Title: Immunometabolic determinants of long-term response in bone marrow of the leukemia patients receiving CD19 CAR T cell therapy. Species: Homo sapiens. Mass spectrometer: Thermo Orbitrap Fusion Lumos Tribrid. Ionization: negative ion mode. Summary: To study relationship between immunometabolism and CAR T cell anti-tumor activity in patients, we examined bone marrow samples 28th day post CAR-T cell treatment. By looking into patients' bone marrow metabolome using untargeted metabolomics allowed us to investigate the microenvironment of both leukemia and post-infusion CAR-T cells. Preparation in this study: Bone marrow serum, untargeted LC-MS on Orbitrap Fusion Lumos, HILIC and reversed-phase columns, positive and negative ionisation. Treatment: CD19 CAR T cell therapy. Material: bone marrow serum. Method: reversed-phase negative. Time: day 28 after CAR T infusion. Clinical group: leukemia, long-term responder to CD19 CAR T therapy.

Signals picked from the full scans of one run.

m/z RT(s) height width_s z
801.9095 57 5.4e5 5 -
654.8704 57 4.6e5 2 -
586.8821 57 3.9e5 4 -
450.9076 57 3.5e5 4 -
518.8951 57 3.2e5 4 -
884.8918 57 2.9e5 4 -
1014.9202 57 1.9e5 4 -
1161.1196 58 3.9e5 4 -
246.9449 58 3.4e5 5 -
688.9984 59 1.0e6 7 -
1276.7596 59 9.5e5 4 -
842.9103 59 6.9e5 5 -
741.3487 59 6.3e5 5 -
1370.7522 59 5.1e5 4 -
1052.7983 59 5.1e5 4 -
946.9324 59 3.8e5 4 -
974.4954 59 3.7e5 4 -
1133.1323 59 3.6e5 4 -
417.0486 59 3.0e5 7 -
1028.9346 59 2.7e5 5 -
494.9110 59 2.5e5 6 -
915.8375 59 2.4e5 5 -
706.8537 59 1.2e6 5 -
665.3748 59 1.2e6 4 2
1046.7908 59 1.2e6 4 1
623.3937 59 1.1e6 5 2
1208.7711 59 1.1e6 4 -
1167.2926 59 9.6e5 4 -
756.9857 59 9.5e5 7 -
1115.4595 59 9.3e5 5 -
979.4849 59 9.3e5 4 -
974.1596 59 9.2e5 2 -
621.0110 59 8.8e5 7 -
997.1571 59 8.7e5 3 -
1216.7580 59 8.7e5 4 -
1002.1468 59 8.6e5 2 -
1114.7774 59 8.4e5 4 -
843.3301 59 8.3e5 4 2
1024.8094 59 8.2e5 5 -
1070.4683 59 8.1e5 2 -
1155.4598 59 7.8e5 3 -
1138.1220 59 7.8e5 4 -
824.9734 59 7.8e5 7 -
911.3175 59 7.6e5 3 -
1110.4701 59 7.4e5 4 -
674.9827 59 7.2e5 7 -
1228.7728 59 7.2e5 3 -
1138.4563 59 7.1e5 4 -
1201.2855 59 6.9e5 4 2
809.3366 59 6.9e5 4 -
1183.7762 59 6.8e5 3 -
742.9703 59 6.7e5 7 -
1209.2741 59 6.6e5 4 -
775.3430 59 6.4e5 5 2
810.9574 59 6.3e5 6 -
1310.7535 59 6.1e5 4 -
1175.2802 59 6.0e5 4 2
1002.4806 59 6.0e5 4 -
1065.4786 59 5.8e5 2 3
1235.2801 59 5.6e5 4 -
1093.4657 59 5.3e5 4 -
1042.4824 59 5.3e5 4 -
1025.1442 59 5.3e5 3 -
606.9955 59 5.2e5 7 -
745.8674 59 5.1e5 5 -
1048.1405 59 5.0e5 4 -
1075.4596 59 4.8e5 3 -
1206.1099 59 4.7e5 4 -
1284.7453 59 4.6e5 3 -
869.8955 59 4.6e5 5 -
1025.4779 59 4.6e5 3 -
1020.1539 59 4.5e5 2 -
103.2046 59 4.5e5 4 -
1143.4477 59 4.2e5 3 -
539.0075 59 4.1e5 6 -
1088.1416 59 4.0e5 4 -
1070.8019 59 4.0e5 3 -
1110.8040 59 3.8e5 6 -
903.8892 59 3.7e5 5 -
971.8771 59 3.4e5 5 -
1291.4343 59 3.3e5 4 -
677.8799 59 3.1e5 6 -
1246.1102 59 3.1e5 2 -
110.7589 59 2.6e5 4 -
1107.2924 60 1.2e6 5 -
620.8466 60 1.0e6 5 -
264.9344 60 8.4e5 5 -
552.8584 60 7.8e5 3 -
877.3236 60 6.9e5 5 -
979.3046 60 6.4e5 5 2
951.4977 60 6.0e5 3 -
1344.7474 60 5.8e5 3 -
1030.1351 60 5.7e5 3 -
485.0354 60 5.4e5 7 -
553.0233 60 5.4e5 7 -
154.0623 62 1.2e6 2 -
260.9986 62 5.9e5 2 -
282.7779 63 1.2e6 2 -
355.8421 63 1.1e6 2 -
286.7722 63 1.1e6 2 -
458.6514 63 1.1e6 2 -
520.6039 63 1.1e6 2 -
460.6485 63 1.0e6 2 -
516.6097 63 1.0e6 2 -
183.9631 63 1.0e6 2 -
566.5825 63 9.1e5 2 -
380.8905 63 8.9e5 2 -
299.8806 63 8.1e5 2 -
274.7922 63 8.0e5 2 -
116.9286 63 7.8e5 3 -
462.6455 63 7.8e5 2 -
402.6898 63 7.6e5 2 -
322.9322 63 7.5e5 2 -
297.8835 63 7.4e5 2 -
342.7337 63 7.4e5 2 -
211.9709 63 7.2e5 2 -
400.6925 63 6.5e5 2 -
344.7308 63 6.4e5 2 -
390.7095 63 6.1e5 2 -
214.8368 63 5.3e5 3 -
522.6009 63 5.2e5 2 -
404.6867 63 4.0e5 2 -
108.9021 63 4.8e5 5 -
517.7771 63 3.8e5 2 -
457.8217 63 3.3e5 2 -
118.0511 63 3.0e5 2 -
168.0280 64 1.2e6 2 -
227.9837 64 1.1e6 2 -
206.0017 64 1.0e6 2 -
181.8390 64 1.0e6 13 -
285.9424 64 1.0e6 2 -
286.0605 64 9.1e5 3 -
343.9012 64 8.3e5 2 -
401.8599 64 8.1e5 2 -
341.9042 64 7.8e5 2 -
196.0749 64 7.5e5 2 -
163.8473 64 6.4e5 18 -
459.8190 64 5.7e5 2 -
399.8628 64 5.6e5 2 -
344.0192 64 5.2e5 3 -
461.8159 64 4.0e5 2 -
403.8571 64 3.8e5 2 -
519.7741 64 3.6e5 2 -
345.8982 64 2.9e5 2 -
577.7331 64 2.8e5 2 -
575.7361 64 2.6e5 2 -
515.7800 64 2.2e5 2 -
183.8354 64 2.2e5 6 -
193.0359 64 2.1e5 4 -
635.6922 64 1.9e5 2 -
347.9649 64 1.9e5 2 -
234.0444 64 1.6e5 2 -
305.9185 64 9.4e5 3 -
339.8982 64 8.8e5 2 -
341.8949 64 6.4e5 3 -
330.9506 64 6.0e5 4 -
332.9476 64 5.9e5 3 -
232.0472 64 4.9e5 2 -
272.9917 64 4.4e5 2 -
274.9887 64 2.8e5 3 -
290.0061 64 2.3e5 2 -
276.9604 64 2.2e5 4 -
350.0315 64 2.0e5 2 -
334.9446 64 2.0e5 3 -
688.8853 64 1.9e5 2 -
312.9374 64 1.8e5 3 -
343.8918 64 1.8e5 2 -
746.8437 64 1.7e5 2 -
213.0177 64 1.7e5 4 -
314.9343 64 1.6e5 3 -
686.8877 64 1.6e5 3 -
225.0496 65 7.2e5 3 -
219.8667 65 6.7e5 4 -
221.8639 65 6.5e5 4 -
467.9459 65 2.7e5 2 -
407.9903 65 2.5e5 2 -
223.8610 65 2.3e5 3 -
465.9490 65 2.0e5 2 -
409.9874 65 2.0e5 3 -
178.8586 65 1.9e5 4 -
403.0368 65 1.8e5 3 -
217.0476 65 1.7e5 3 -
195.0520 66 1.1e6 4 -
250.0937 66 9.3e5 3 -
308.0526 66 7.5e5 3 -
203.0674 66 6.1e5 3 -
165.0408 66 6.1e5 4 -
185.0572 66 4.8e5 2 -
366.0112 66 3.7e5 3 -
368.0080 66 3.0e5 2 -
130.0512 66 2.9e5 3 -
283.0084 66 2.8e5 3 -
245.0437 66 2.6e5 4 -
141.8684 66 2.5e5 13 -
310.0497 66 2.0e5 3 -
253.0102 66 2.0e5 3 -
274.1413 66 1.6e5 2 -
423.9702 66 1.6e5 3 -
203.7993 66 9.2e5 13 -
307.1154 66 8.3e5 3 -
